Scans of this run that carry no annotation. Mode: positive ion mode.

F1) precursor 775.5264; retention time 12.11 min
223.1050 ... 20, 265.0712 ... 33, 267.0895 ... 21, 283.0858 ... 21, 285.0967 ... 26, 551.2815 ... 18, 589.3469 ... 16, 603.4035 ... 16, 605.4140 ... 20, 663.4140 ... 100, 664.4159 ... 47, 665.4236 ... 20, 717.5068 ... 19, 719.4680 ... 18

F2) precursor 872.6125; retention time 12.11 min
290.1754 ... 17, 305.1095 ... 29, 314.1307 ... 19, 323.1136 ... 68, 334.1658 ... 17, 362.1572 ... 28, 374.2008 ... 26, 380.1740 ... 17, 760.4965 ... 16, 761.4934 ... 32, 786.0578 ... 18, 813.5872 ... 17, 816.5872 ... 18, 870.6155 ... 100

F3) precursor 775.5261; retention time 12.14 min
221.0838 ... 5, 267.0881 ... 8, 285.1001 ... 6, 286.1015 ... 5, 391.2812 ... 4, 551.3044 ... 3, 663.4122 ... 23, 664.4147 ... 7, 665.4199 ... 4, 717.5261 ... 5, 718.5334 ... 4, 719.4813 ... 4, 720.4839 ... 4, 775.5363 ... 100

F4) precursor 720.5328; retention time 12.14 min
234.1535 ... 62, 260.1249 ... 35, 278.1562 ... 44, 280.1579 ... 35, 392.2835 ... 33, 410.3049 ... 30, 437.2606 ... 30, 452.3011 ... 100, 453.3089 ... 43, 564.4314 ... 65, 565.4285 ... 34, 608.4211 ... 62, 609.4330 ... 32, 610.4219 ... 31

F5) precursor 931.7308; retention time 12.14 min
227.8711 ... 7, 310.7166 ... 7, 344.1810 ... 7, 362.1545 ... 9, 372.1871 ... 9, 390.2279 ... 8, 439.2132 ... 7, 626.9639 ... 7, 735.4982 ... 8, 927.6416 ... 8, 928.5907 ... 16, 928.9790 ... 8, 929.6331 ... 29, 931.7438 ... 100

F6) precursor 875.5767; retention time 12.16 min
259.0967 ... 9, 277.1051 ... 12, 305.1031 ... 27, 323.1136 ... 45, 324.1170 ... 13, 362.1613 ... 8, 420.2068 ... 14, 812.5969 ... 14, 813.6071 ... 8, 815.5668 ... 23, 816.5720 ... 10, 872.6221 ... 65, 873.6248 ... 43, 875.5847 ... 100

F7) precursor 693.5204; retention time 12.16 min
122.0943 ... 4, 215.1460 ... 3, 267.0942 ... 3, 411.2677 ... 7, 413.2814 ... 5, 471.2989 ... 3, 659.5090 ... 6, 689.5170 ... 4, 691.5120 ... 8, 693.5277 ... 100

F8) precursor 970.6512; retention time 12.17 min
123.0940 ... 6, 310.1501 ... 6, 351.1039 ... 8, 354.1688 ... 8, 400.1766 ... 15, 401.1665 ... 6, 418.1893 ... 29, 419.1914 ... 9, 715.4876 ... 7, 858.5823 ... 7, 910.6398 ... 7, 967.6986 ... 6, 968.7032 ... 8, 970.6572 ... 100

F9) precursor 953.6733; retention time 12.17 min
301.1292 ... 26, 342.1755 ... 26, 370.1667 ... 20, 388.1841 ... 28, 443.2247 ... 24, 462.2407 ... 16, 477.3130 ... 36, 614.4398 ... 22, 781.5296 ... 20, 790.5434 ... 19, 878.1841 ... 19, 896.6205 ... 28, 898.6345 ... 33, 953.6771 ... 100

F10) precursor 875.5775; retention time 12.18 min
259.0956 ... 8, 277.1088 ... 7, 305.1035 ... 18, 323.1129 ... 35, 324.1166 ... 6, 362.1621 ... 7, 703.4404 ... 7, 763.4603 ... 6, 812.5963 ... 7, 815.5633 ... 15, 816.5635 ... 8, 872.6210 ... 42, 873.6253 ... 29, 875.5836 ... 100

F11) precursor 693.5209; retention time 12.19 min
129.9837 ... 5, 353.2212 ... 2, 369.2238 ... 2, 411.2700 ... 10, 412.2849 ... 2, 453.2991 ... 2, 531.4774 ... 2, 651.4750 ... 3, 652.4980 ... 4, 660.5109 ... 2, 689.5156 ... 2, 690.4741 ... 3, 691.5228 ... 5, 693.5278 ... 100

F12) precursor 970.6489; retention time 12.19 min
344.1873 ... 6, 354.1749 ... 6, 372.1848 ... 8, 373.1791 ... 6, 400.1756 ... 12, 418.1828 ... 27, 419.1886 ... 8, 798.4997 ... 5, 858.5293 ... 6, 910.6380 ... 7, 911.6359 ... 6, 912.6304 ... 7, 967.6976 ... 7, 970.6586 ... 100

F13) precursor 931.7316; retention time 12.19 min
163.1299 ... 8, 354.1736 ... 7, 372.1835 ... 7, 798.6042 ... 8, 849.5752 ... 8, 870.6249 ... 7, 876.6077 ... 9, 928.5986 ... 6, 928.7188 ... 6, 928.8193 ... 5, 929.2191 ... 5, 929.5771 ... 8, 929.6340 ... 10, 931.7383 ... 100

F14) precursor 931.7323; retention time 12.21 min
323.1259 ... 5, 517.2736 ... 5, 873.6031 ... 5, 928.6068 ... 10, 928.8278 ... 4, 929.1038 ... 5, 929.6589 ... 7, 929.7073 ... 6, 931.7370 ... 100

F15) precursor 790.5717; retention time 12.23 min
348.1751 ... 12, 351.2162 ... 11, 465.2459 ... 15, 467.3290 ... 9, 548.3879 ... 26, 549.3871 ... 9, 672.4532 ... 9, 677.4237 ... 11, 678.4486 ... 29, 729.5247 ... 9, 786.5540 ... 10, 787.6146 ... 9, 788.8947 ... 11, 790.5746 ... 100

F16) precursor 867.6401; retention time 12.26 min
259.1035 ... 32, 287.0947 ... 38, 305.0979 ... 36, 314.1329 ... 38, 323.1090 ... 58, 360.1451 ... 38, 362.1558 ... 53, 519.3552 ... 46, 621.4120 ... 32, 810.5822 ... 38, 812.5956 ... 90, 813.6020 ... 36, 865.6290 ... 100, 867.6317 ... 60

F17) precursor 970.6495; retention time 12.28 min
326.1735 ... 3, 354.1662 ... 6, 372.1774 ... 7, 390.1925 ... 3, 400.1733 ... 10, 401.1738 ... 3, 418.1839 ... 25, 419.1864 ... 8, 798.5056 ... 5, 858.5286 ... 3, 910.6330 ... 14, 911.6370 ... 9, 912.6462 ... 3, 970.6510 ... 100

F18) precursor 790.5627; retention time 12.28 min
207.1015 ... 7, 226.1277 ... 6, 235.0938 ... 10, 279.0845 ... 19, 505.2716 ... 10, 548.3876 ... 8, 565.3015 ... 9, 617.4003 ... 7, 675.4513 ... 7, 677.4188 ... 21, 729.5203 ... 8, 786.5740 ... 9, 787.5851 ... 15, 790.5643 ... 100

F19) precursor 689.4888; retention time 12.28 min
207.1041 ... 5, 253.1113 ... 6, 353.1154 ... 6, 465.2418 ... 15, 465.2911 ... 4, 466.2432 ... 7, 577.3627 ... 31, 578.3714 ... 13, 579.3747 ... 5, 629.4744 ... 5, 686.4337 ... 14, 687.5093 ... 28, 687.5854 ... 7, 689.4920 ... 100

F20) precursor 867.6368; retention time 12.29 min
259.0949 ... 28, 288.1606 ... 43, 305.0974 ... 37, 323.1105 ... 56, 332.1489 ... 33, 360.1449 ... 28, 362.1621 ... 81, 700.4614 ... 36, 760.4944 ... 39, 810.5891 ... 28, 811.6042 ... 30, 812.5954 ... 43, 865.6296 ... 100, 867.6414 ... 78

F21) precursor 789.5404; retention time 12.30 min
235.0980 ... 5, 279.0872 ... 8, 297.0905 ... 4, 617.4023 ... 5, 674.4540 ... 8, 675.4575 ... 5, 677.4174 ... 15, 678.4258 ... 9, 729.5234 ... 5, 731.5356 ... 5, 786.0477 ... 7, 786.5767 ... 29, 787.5829 ... 13, 789.5424 ... 100

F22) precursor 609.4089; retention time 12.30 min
239.0935 ... 4, 441.2065 ... 3, 607.3309 ... 4, 607.6397 ... 3, 609.4095 ... 100

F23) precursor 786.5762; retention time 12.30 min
235.0973 ... 20, 279.0827 ... 15, 562.3367 ... 9, 565.2941 ... 9, 674.4548 ... 11, 677.4176 ... 28, 678.4287 ... 14, 729.5187 ... 10, 730.5347 ... 11, 783.5228 ... 11, 783.8749 ... 12, 784.2010 ... 10, 784.5596 ... 10, 786.5797 ... 100

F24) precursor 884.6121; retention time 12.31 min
302.1784 ... 6, 315.0754 ... 6, 328.1431 ... 7, 356.1480 ... 8, 374.1545 ... 7, 392.1649 ... 9, 772.4839 ... 9, 824.5990 ... 13, 825.5871 ... 8, 826.6013 ... 7, 881.6446 ... 12, 882.5867 ... 7, 882.6586 ... 7, 884.6138 ... 100

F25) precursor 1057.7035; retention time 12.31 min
279.1618 ... 7, 376.1951 ... 8, 398.1976 ... 8, 409.1859 ... 6, 416.1931 ... 10, 426.1906 ... 16, 444.1947 ... 25, 463.2075 ... 7, 976.7144 ... 7, 996.6679 ... 14, 997.7084 ... 10, 998.6873 ... 10, 1055.6462 ... 7, 1057.7179 ... 100

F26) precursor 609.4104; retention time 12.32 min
151.0345 ... 2, 285.0071 ... 2, 369.2072 ... 4, 370.2064 ... 1, 370.3067 ... 2, 441.2245 ... 6, 442.2224 ... 2, 479.2611 ... 2, 480.2784 ... 2, 606.4154 ... 4, 607.4416 ... 2, 607.5179 ... 2, 609.4105 ... 100

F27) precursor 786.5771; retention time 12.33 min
207.1018 ... 23, 235.0948 ... 23, 279.0844 ... 86, 280.0860 ... 12, 297.0948 ... 17, 353.1556 ... 14, 617.3947 ... 22, 674.4526 ... 13, 677.4189 ... 37, 678.4176 ... 22, 729.5184 ... 35, 730.5233 ... 14, 784.5572 ... 17, 786.5815 ... 100

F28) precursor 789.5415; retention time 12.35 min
207.1010 ... 5, 235.0967 ... 5, 279.0853 ... 29, 297.0966 ... 11, 505.2755 ... 5, 617.3959 ... 10, 618.3992 ... 5, 677.4195 ... 10, 678.4213 ... 4, 729.5215 ... 13, 730.5253 ... 8, 786.5779 ... 9, 787.5787 ... 5, 789.5428 ... 100

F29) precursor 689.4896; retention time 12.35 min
207.0959 ... 6, 241.0707 ... 5, 244.1759 ... 4, 353.1240 ... 5, 465.2437 ... 13, 467.2589 ... 8, 468.2637 ... 4, 577.3657 ... 28, 578.3702 ... 7, 579.3821 ... 23, 580.3811 ... 6, 687.4390 ... 5, 687.4913 ... 6, 689.4927 ... 100

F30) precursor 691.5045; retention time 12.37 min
353.1283 ... 2, 355.1348 ... 2, 449.2541 ... 2, 465.2474 ... 4, 467.2589 ... 5, 524.3749 ... 2, 577.3698 ... 5, 578.3857 ... 3, 579.3816 ... 22, 580.3831 ... 5, 688.4998 ... 2, 688.5480 ... 2, 689.4917 ... 21, 691.5057 ... 100

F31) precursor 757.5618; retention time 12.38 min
319.2299 ... 6, 431.2503 ... 18, 432.2490 ... 10, 515.3749 ... 10, 516.3816 ... 9, 544.3546 ... 6, 645.4396 ... 25, 647.4493 ... 6, 661.9367 ... 6, 687.0380 ... 9, 691.5178 ... 9, 692.5121 ... 10, 717.3926 ... 8, 757.5602 ... 100

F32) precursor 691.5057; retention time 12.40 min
241.0676 ... 3, 353.1120 ... 3, 465.2480 ... 6, 467.2585 ... 6, 523.3173 ... 3, 577.3673 ... 14, 578.3688 ... 9, 579.3839 ... 21, 579.4782 ... 3, 580.3889 ... 16, 608.9813 ... 3, 635.4357 ... 4, 689.4930 ... 53, 691.5067 ... 100

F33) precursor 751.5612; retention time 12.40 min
278.1335 ... 8, 300.1370 ... 6, 307.7126 ... 6, 469.3059 ... 9, 470.3104 ... 8, 692.4858 ... 8, 709.3740 ... 27, 710.3655 ... 13, 711.3760 ... 14, 747.5845 ... 6, 748.5569 ... 9, 748.6209 ... 6, 749.5284 ... 12, 751.5623 ... 100

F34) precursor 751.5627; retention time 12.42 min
132.1025 ... 2, 376.2354 ... 3, 432.2442 ... 3, 469.3079 ... 6, 513.4470 ... 2, 515.3859 ... 3, 695.3539 ... 2, 709.3720 ... 10, 710.3738 ... 8, 711.3760 ... 3, 748.4875 ... 2, 748.5522 ... 3, 749.5314 ... 3, 751.5605 ... 100

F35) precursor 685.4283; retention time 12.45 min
179.0263 ... 28, 221.0457 ... 25, 259.0792 ... 21, 293.9399 ... 37, 349.3336 ... 29, 421.2542 ... 19, 427.2603 ... 20, 447.2347 ... 34, 577.3697 ... 100, 578.3759 ... 31, 669.5386 ... 23, 682.4543 ... 20, 683.5123 ... 27, 685.4355 ... 75

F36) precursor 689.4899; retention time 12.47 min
353.1190 ... 4, 447.2364 ... 5, 465.2440 ... 24, 466.2438 ... 6, 467.2536 ... 10, 522.3051 ... 4, 577.3681 ... 43, 578.3698 ... 22, 579.3803 ... 30, 580.3780 ... 5, 635.4227 ... 4, 635.4545 ... 4, 686.4283 ... 5, 689.4894 ... 100

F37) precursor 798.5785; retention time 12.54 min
349.2257 ... 3, 399.2442 ... 3, 500.2614 ... 3, 556.3210 ... 3, 574.3286 ... 6, 686.4573 ... 13, 687.4556 ... 3, 688.4585 ... 4, 742.5224 ... 3, 761.5818 ... 8, 762.5908 ... 3, 795.5878 ... 9, 796.5832 ... 8, 798.5782 ... 100

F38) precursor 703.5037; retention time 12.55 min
173.0943 ... 8, 279.1911 ... 6, 287.1903 ... 9, 367.1422 ... 8, 433.2683 ... 8, 462.2477 ... 7, 479.2603 ... 14, 528.2863 ... 8, 591.3831 ... 34, 592.3835 ... 12, 603.3990 ... 8, 701.5155 ... 7, 701.5585 ... 6, 703.5046 ... 100

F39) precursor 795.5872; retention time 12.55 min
258.1450 ... 25, 459.3316 ... 24, 556.3182 ... 53, 574.3291 ... 49, 612.3900 ... 27, 686.4499 ... 100, 687.4529 ... 41, 761.5837 ... 77, 762.5803 ... 38, 791.5663 ... 86, 792.5639 ... 57, 793.5836 ... 26, 793.7888 ... 23, 795.5927 ... 66

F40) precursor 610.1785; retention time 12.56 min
147.0647 ... 32, 149.0432 ... 27, 221.0845 ... 33, 239.0936 ... 26, 266.9973 ... 29, 281.0515 ... 21, 285.0075 ... 65, 286.0112 ... 19, 299.0606 ... 42, 355.0680 ... 95, 356.0680 ... 27, 357.0677 ... 26, 418.9914 ... 23, 610.1796 ... 100

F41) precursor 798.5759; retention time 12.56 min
330.1344 ... 3, 462.1901 ... 2, 518.2685 ... 2, 556.3103 ... 2, 574.3314 ... 6, 575.3292 ... 3, 686.4545 ... 11, 687.4614 ... 7, 742.5251 ... 4, 761.5886 ... 8, 762.5983 ... 4, 795.5880 ... 5, 796.5765 ... 3, 798.5789 ... 100

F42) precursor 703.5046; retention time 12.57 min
163.0730 ... 1, 367.1349 ... 4, 391.2180 ... 1, 405.1817 ... 2, 461.2397 ... 2, 462.2602 ... 1, 479.2594 ... 13, 480.2586 ... 2, 535.3262 ... 2, 591.3838 ... 20, 592.3883 ... 9, 593.3864 ... 4, 645.5031 ... 3, 703.5062 ... 100

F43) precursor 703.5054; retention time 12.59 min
181.0476 ... 1, 349.1189 ... 1, 367.1324 ... 4, 461.2438 ... 3, 462.2427 ... 1, 479.2584 ... 11, 480.2619 ... 4, 517.3095 ... 1, 591.3833 ... 27, 592.3860 ... 12, 593.3849 ... 3, 701.5359 ... 1, 703.5074 ... 100

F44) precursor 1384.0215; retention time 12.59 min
675.3318 ... 3, 703.5071 ... 100, 704.5104 ... 61, 705.5106 ... 12, 706.5151 ... 3

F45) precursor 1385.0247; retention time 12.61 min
703.5063 ... 100, 704.5076 ... 48, 705.5148 ... 16

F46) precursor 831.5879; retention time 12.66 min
146.1142 ... 11, 150.1248 ... 8, 184.0802 ... 6, 508.0014 ... 8, 608.3454 ... 7, 685.4331 ... 7, 685.5841 ... 7, 719.4592 ... 27, 720.4765 ... 14, 721.4771 ... 6, 827.7245 ... 6, 828.5446 ... 6, 829.5580 ... 10, 831.5847 ... 100

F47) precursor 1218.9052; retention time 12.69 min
537.3890 ... 5, 538.3933 ... 4, 703.5081 ... 100, 704.5102 ... 47, 705.5120 ... 12

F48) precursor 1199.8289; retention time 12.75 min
537.3920 ... 100, 538.3948 ... 36, 539.3890 ... 11, 540.3917 ... 6, 685.4331 ... 25, 686.4262 ... 18, 1199.8281 ... 19

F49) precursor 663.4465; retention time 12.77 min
307.1089 ... 7, 327.0777 ... 7, 367.0606 ... 7, 383.1350 ... 14, 439.1987 ... 64, 440.2049 ... 29, 495.2626 ... 100, 496.2653 ... 43, 497.2735 ... 11, 551.3220 ... 26, 552.3271 ... 8, 607.3862 ... 18, 608.3888 ... 12, 663.4464 ... 72

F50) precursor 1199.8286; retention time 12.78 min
537.3920 ... 100, 538.3941 ... 37, 539.3941 ... 10, 685.4302 ... 22, 686.4344 ... 11, 1199.8322 ... 7

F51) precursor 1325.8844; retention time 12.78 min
495.2620 ... 5, 551.3234 ... 29, 552.3251 ... 14, 607.3873 ... 64, 608.3912 ... 30, 609.3987 ... 6, 663.4476 ... 100, 664.4514 ... 52, 665.4577 ... 18, 666.4733 ... 3, 1325.8918 ... 24

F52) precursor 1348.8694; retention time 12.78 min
685.4321 ... 100, 686.4332 ... 53, 687.4390 ... 15, 703.4450 ... 3, 1348.8802 ... 16

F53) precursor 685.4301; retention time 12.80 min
664.4532 ... 1, 685.4312 ... 100

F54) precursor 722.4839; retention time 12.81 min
439.2011 ... 13, 440.1987 ... 4, 495.2629 ... 38, 496.2657 ... 13, 497.2654 ... 3, 551.3234 ... 20, 552.3279 ... 12, 607.3859 ... 7, 608.3898 ... 5, 663.4476 ... 54, 664.4523 ... 24, 665.4544 ... 6, 685.4299 ... 100, 686.4338 ... 28

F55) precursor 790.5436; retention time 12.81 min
122.0939 ... 22, 124.0870 ... 13, 128.1057 ... 100, 128.1461 ... 11, 130.1577 ... 43, 131.1645 ... 7, 368.2046 ... 8, 439.2001 ... 7, 496.2564 ... 11, 663.4469 ... 11, 664.4504 ... 8, 665.4512 ... 11, 685.4213 ... 10, 786.5321 ... 7

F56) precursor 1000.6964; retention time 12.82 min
337.0994 ... 46, 341.2662 ... 27, 349.1190 ... 16, 359.1147 ... 16, 377.1160 ... 36, 378.1193 ... 34, 395.1298 ... 24, 434.1886 ... 18, 940.6708 ... 22, 943.6475 ... 25, 944.6443 ... 27, 997.6873 ... 21, 998.6821 ... 32, 1000.6961 ... 100

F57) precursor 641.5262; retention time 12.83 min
129.9880 ... 7, 537.3858 ... 40, 538.3875 ... 7, 538.4514 ... 5, 575.4614 ... 5, 577.3173 ... 6, 639.3907 ... 6, 641.5242 ... 100

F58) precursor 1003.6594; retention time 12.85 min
313.1046 ... 8, 331.1151 ... 11, 337.1257 ... 7, 349.1365 ... 6, 359.1085 ... 14, 377.1195 ... 29, 378.1225 ... 7, 395.1312 ... 12, 451.1960 ... 6, 943.6317 ... 11, 944.6419 ... 15, 1000.6936 ... 33, 1001.7034 ... 23, 1003.6607 ... 100

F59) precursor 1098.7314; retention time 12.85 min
122.0932 ... 6, 314.2109 ... 6, 381.1939 ... 6, 424.1431 ... 6, 432.2091 ... 7, 472.1930 ... 14, 537.3853 ... 5, 587.5440 ... 6, 926.5881 ... 6, 1039.7142 ... 10, 1041.7249 ... 6, 1095.7499 ... 9, 1096.7522 ... 5, 1098.7350 ... 100

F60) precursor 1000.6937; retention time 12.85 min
303.1228 ... 15, 333.1299 ... 25, 337.1000 ... 23, 359.1083 ... 21, 377.1246 ... 57, 378.1184 ... 28, 395.1327 ... 27, 435.1828 ... 21, 507.2542 ... 16, 938.6806 ... 22, 941.6853 ... 16, 943.6449 ... 24, 998.6864 ... 34, 1000.6964 ... 100

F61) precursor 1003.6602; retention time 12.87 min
313.1046 ... 6, 331.1148 ... 5, 337.1234 ... 6, 359.1055 ... 14, 377.1205 ... 14, 378.1189 ... 7, 395.1288 ... 10, 396.1301 ... 6, 433.1804 ... 6, 943.6425 ... 13, 944.6464 ... 11, 1000.7000 ... 26, 1001.6962 ... 26, 1003.6577 ... 100

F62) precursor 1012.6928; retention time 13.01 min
129.1091 ... 12, 153.0551 ... 13, 312.1566 ... 14, 342.1850 ... 12, 356.1726 ... 12, 401.1816 ... 16, 406.1714 ... 14, 446.1784 ... 14, 467.2463 ... 12, 901.5743 ... 19, 953.6899 ... 21, 954.6809 ... 18, 1009.7107 ... 19, 1012.6984 ... 100

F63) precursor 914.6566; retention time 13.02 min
333.0868 ... 31, 351.1053 ... 21, 352.1187 ... 16, 504.2678 ... 12, 693.3806 ... 13, 745.4651 ... 11, 805.4913 ... 12, 806.5093 ... 13, 857.6018 ... 29, 858.6213 ... 14, 911.3043 ... 10, 911.5889 ... 10, 912.6461 ... 29, 914.6646 ... 100

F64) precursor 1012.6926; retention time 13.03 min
255.0849 ... 7, 264.1662 ... 6, 291.3132 ... 8, 382.1723 ... 6, 395.2049 ... 6, 407.1839 ... 8, 446.1752 ... 11, 462.2771 ... 7, 477.3166 ... 10, 573.3211 ... 6, 901.5862 ... 8, 952.6747 ... 8, 954.6851 ... 9, 1012.7006 ... 100

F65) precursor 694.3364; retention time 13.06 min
311.2606 ... 3, 575.3445 ... 4, 637.2726 ... 14, 639.2870 ... 4, 653.0730 ... 6, 653.3117 ... 100, 654.3160 ... 36, 655.3093 ... 63, 656.3141 ... 27, 657.3214 ... 5, 691.4638 ... 5, 692.4968 ... 4

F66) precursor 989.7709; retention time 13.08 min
413.2553 ... 5, 519.3715 ... 4, 988.1466 ... 8, 989.7704 ... 100

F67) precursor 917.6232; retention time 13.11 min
287.0901 ... 4, 305.1013 ... 8, 311.1024 ... 6, 333.0919 ... 7, 334.0952 ... 6, 351.1049 ... 11, 352.1086 ... 6, 745.4755 ... 5, 805.5047 ... 4, 857.6025 ... 15, 859.6031 ... 5, 914.6623 ... 20, 915.6579 ... 11, 917.6267 ... 100

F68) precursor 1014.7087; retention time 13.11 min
321.1359 ... 8, 349.1256 ... 20, 350.1360 ... 11, 367.1343 ... 8, 383.1663 ... 8, 400.1812 ... 9, 406.1882 ... 8, 953.6752 ... 7, 954.6881 ... 13, 955.6911 ... 8, 957.6603 ... 13, 958.6559 ... 8, 1012.6951 ... 74, 1014.7106 ... 100

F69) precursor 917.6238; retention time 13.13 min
287.0919 ... 7, 311.1088 ... 8, 333.0945 ... 19, 351.1058 ... 26, 352.1090 ... 9, 407.1664 ... 8, 745.4843 ... 8, 805.5021 ... 8, 857.6064 ... 22, 858.6133 ... 9, 859.6072 ... 7, 914.6570 ... 14, 915.6688 ... 9, 917.6223 ... 100

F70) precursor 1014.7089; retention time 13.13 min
321.1278 ... 10, 349.1263 ... 25, 350.1304 ... 8, 360.1760 ... 9, 367.1336 ... 19, 406.1847 ... 21, 446.1765 ... 11, 952.6724 ... 9, 954.6945 ... 15, 956.7358 ... 9, 957.6479 ... 13, 958.6673 ... 9, 1012.6976 ... 72, 1014.7147 ... 100

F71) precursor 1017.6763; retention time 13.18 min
303.1221 ... 9, 331.1147 ... 16, 349.1264 ... 47, 360.1859 ... 9, 367.1390 ... 13, 406.1810 ... 14, 407.1934 ... 7, 954.6967 ... 13, 957.6573 ... 11, 958.6608 ... 9, 1013.7014 ... 19, 1014.7119 ... 68, 1015.7164 ... 42, 1017.6772 ... 100

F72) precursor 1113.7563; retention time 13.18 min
353.1865 ... 9, 387.1805 ... 10, 398.1950 ... 8, 399.2014 ... 7, 444.2076 ... 17, 445.2052 ... 11, 569.3607 ... 57, 570.3615 ... 25, 571.3627 ... 15, 1000.6414 ... 8, 1053.7655 ... 11, 1054.7351 ... 11, 1110.8009 ... 11, 1113.7646 ... 100

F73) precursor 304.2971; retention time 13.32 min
91.0537 ... 22, 212.2376 ... 23, 279.0584 ... 6, 282.0947 ... 7, 304.2968 ... 100

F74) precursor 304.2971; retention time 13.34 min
91.0517 ... 19, 121.0821 ... 6, 122.1041 ... 6, 136.1097 ... 6, 176.9539 ... 6, 183.0911 ... 6, 212.2348 ... 26, 213.2391 ... 10, 304.2972 ... 100

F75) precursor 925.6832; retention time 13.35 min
237.9874 ... 17, 244.1663 ... 25, 263.1392 ... 17, 305.1014 ... 21, 323.1114 ... 19, 360.1459 ... 13, 362.1556 ... 17, 759.4938 ... 26, 816.5515 ... 22, 817.5684 ... 13, 868.6606 ... 31, 884.6646 ... 17, 923.6893 ... 28, 925.6879 ... 100

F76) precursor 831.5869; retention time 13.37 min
184.1016 ... 3, 551.2736 ... 3, 607.3535 ... 6, 608.3376 ... 4, 619.5039 ... 3, 646.3868 ... 2, 719.4655 ... 20, 720.4767 ... 9, 771.5600 ... 3, 828.5579 ... 2, 829.6176 ... 2, 829.6744 ... 3, 829.9099 ... 2, 831.5883 ... 100

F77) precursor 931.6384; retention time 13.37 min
259.1013 ... 6, 305.0998 ... 15, 323.1066 ... 23, 324.1055 ... 10, 362.1526 ... 5, 759.4858 ... 6, 816.5365 ... 7, 868.6597 ... 5, 871.6320 ... 10, 872.6175 ... 7, 927.6598 ... 11, 928.6801 ... 64, 929.6768 ... 39, 931.6399 ... 100

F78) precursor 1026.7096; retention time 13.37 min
183.0760 ... 6, 344.1817 ... 4, 360.1336 ... 5, 372.1806 ... 14, 405.0987 ... 7, 418.1836 ... 9, 906.6690 ... 4, 966.6836 ... 11, 967.7128 ... 10, 968.6927 ... 8, 996.7423 ... 6, 1016.9615 ... 7, 1023.7369 ... 4, 1026.7144 ... 100

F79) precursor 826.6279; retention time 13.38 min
217.0891 ... 19, 261.0686 ... 13, 263.0940 ... 28, 275.1371 ... 29, 317.1400 ... 19, 318.1609 ... 20, 495.2080 ... 13, 567.3470 ... 15, 607.3412 ... 26, 719.4649 ... 100, 720.4522 ... 14, 823.6105 ... 20, 824.6135 ... 16, 826.6311 ... 22

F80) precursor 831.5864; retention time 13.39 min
267.0854 ... 4, 268.0885 ... 3, 285.0944 ... 3, 391.2771 ... 3, 589.3319 ... 4, 590.3507 ... 4, 603.3887 ... 2, 607.3333 ... 5, 646.3913 ... 3, 719.4643 ... 22, 720.4608 ... 8, 721.4857 ... 5, 776.5253 ... 4, 831.5858 ... 100

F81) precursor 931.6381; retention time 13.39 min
259.0934 ... 10, 287.0912 ... 6, 305.0988 ... 9, 316.1466 ... 6, 323.1101 ... 28, 819.5089 ... 11, 868.6500 ... 8, 869.6570 ... 6, 871.6231 ... 16, 873.6239 ... 8, 927.6681 ... 15, 928.6712 ... 35, 929.6715 ... 14, 931.6398 ... 100

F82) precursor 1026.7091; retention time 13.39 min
336.1594 ... 5, 400.1688 ... 8, 418.1803 ... 20, 419.1817 ... 5, 519.3643 ... 6, 792.6453 ... 5, 831.5962 ... 8, 966.6741 ... 11, 967.6974 ... 6, 968.6008 ... 5, 968.7459 ... 7, 1023.7083 ... 5, 1024.7605 ... 8, 1026.7144 ... 100

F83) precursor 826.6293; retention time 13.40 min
161.1019 ... 28, 219.0653 ... 33, 233.0717 ... 32, 263.0927 ... 30, 367.3156 ... 39, 381.1582 ... 46, 391.2791 ... 28, 551.2695 ... 29, 607.3381 ... 36, 663.3818 ... 32, 719.4730 ... 100, 720.4606 ... 90, 771.5315 ... 34, 824.6140 ... 32

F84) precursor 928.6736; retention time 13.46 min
259.0923 ... 20, 277.1092 ... 9, 287.0880 ... 27, 305.1005 ... 35, 306.1065 ... 17, 323.1099 ... 61, 324.1138 ... 12, 362.1577 ... 10, 759.4938 ... 17, 819.5194 ... 14, 871.6182 ... 28, 872.6100 ... 18, 926.6640 ... 32, 928.6730 ... 100

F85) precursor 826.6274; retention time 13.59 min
175.1357 ... 24, 265.0642 ... 31, 479.2977 ... 15, 589.3322 ... 19, 719.4536 ... 32, 719.5505 ... 30, 720.4449 ... 17, 826.6230 ... 100

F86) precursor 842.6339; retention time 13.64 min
207.0938 ... 18, 235.1060 ... 18, 251.0959 ... 25, 279.0802 ... 50, 561.3193 ... 18, 562.3213 ... 18, 565.4164 ... 20, 566.4291 ... 28, 730.5209 ... 31, 731.5192 ... 19, 733.4778 ... 43, 792.6955 ... 25, 840.6191 ... 23, 842.6400 ... 100

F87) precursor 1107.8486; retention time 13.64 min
565.4211 ... 100, 566.4267 ... 48, 567.4206 ... 13, 568.4315 ... 5

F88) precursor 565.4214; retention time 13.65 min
282.2767 ... 21, 283.2788 ... 15, 310.3103 ... 24, 311.3101 ... 8, 327.3472 ... 4, 563.4013 ... 4, 565.4202 ... 100

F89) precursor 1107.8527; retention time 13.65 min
565.4226 ... 100, 566.4250 ... 38, 567.4270 ... 14

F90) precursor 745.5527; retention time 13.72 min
409.1726 ... 7, 521.3027 ... 19, 633.4333 ... 43, 634.4285 ... 14, 635.4370 ... 18, 709.3751 ... 18, 743.5312 ... 6, 744.0324 ... 8, 745.5504 ... 100

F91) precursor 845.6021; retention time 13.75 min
207.1022 ... 8, 235.0956 ... 5, 261.0761 ... 3, 279.0842 ... 22, 297.0949 ... 9, 673.4584 ... 6, 674.4601 ... 6, 733.4799 ... 10, 734.4889 ... 5, 785.5837 ... 12, 786.5851 ... 8, 842.6353 ... 11, 843.6452 ... 9, 845.6033 ... 100

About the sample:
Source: Tunicata
Acquired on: Bruker Maxis qTOF
Preparation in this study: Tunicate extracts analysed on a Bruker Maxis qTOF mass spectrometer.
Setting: South Africa marine collection
Material: tunicate extract
Method: Bruker Maxis qTOF
Study: South African Tunicate Collection
Repository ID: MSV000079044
